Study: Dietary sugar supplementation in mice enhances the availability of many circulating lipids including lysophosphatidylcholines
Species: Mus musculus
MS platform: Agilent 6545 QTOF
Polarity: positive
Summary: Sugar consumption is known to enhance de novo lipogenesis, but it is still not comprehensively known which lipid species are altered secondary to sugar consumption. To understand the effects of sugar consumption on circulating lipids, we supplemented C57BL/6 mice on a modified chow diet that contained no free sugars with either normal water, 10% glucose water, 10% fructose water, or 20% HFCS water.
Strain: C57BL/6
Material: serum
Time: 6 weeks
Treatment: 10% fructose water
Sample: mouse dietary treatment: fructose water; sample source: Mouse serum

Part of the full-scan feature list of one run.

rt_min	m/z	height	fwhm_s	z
1.39	701.4	9.9e2	4	-
1.39	210.2	8.2e2	4	-
1.39	495.2	8.0e2	6	-
1.39	451.2	7.5e2	6	-
1.39	167.0	6.8e2	3	-
1.39	395.2	5.3e2	4	-
1.39	504.3	5.2e2	8	-
1.39	168.2	4.9e2	5	-
1.39	583.3	4.5e2	4	-
1.39	745.4	4.5e2	4	-
1.39	348.2	3.7e2	5	-
1.40	613.3	2.1e3	4	1
1.40	459.3	1.7e3	7	-
1.40	275.1	1.4e3	4	-
1.40	462.3	1.4e3	6	-
1.40	418.3	1.2e3	7	-
1.40	506.3	1.2e3	6	-
1.40	446.3	8.9e2	6	-
1.40	511.3	8.0e2	5	-
1.40	539.3	6.8e2	5	-
1.40	406.2	5.4e2	4	-
1.40	253.1	5.3e2	7	-
1.40	168.1	5.0e2	5	-
1.40	222.2	5.0e2	4	-
1.40	341.1	4.9e2	6	-
1.40	379.2	3.7e2	3	-
1.41	521.3	2.1e3	7	1
1.41	423.2	1.5e3	5	1
1.41	657.4	1.3e3	4	1
1.41	188.1	1.2e3	8	-
1.41	467.2	1.1e3	5	-
1.41	195.1	9.8e2	7	-
1.41	150.1	9.5e2	7	-
1.41	503.3	8.8e2	7	-
1.41	155.2	6.6e2	4	-
1.41	340.2	6.1e2	6	-
1.41	526.9	5.5e2	5	-
1.41	804.5	3.9e2	25	-
1.42	385.3	1.1e3	2	-
1.42	362.2	7.4e2	5	-
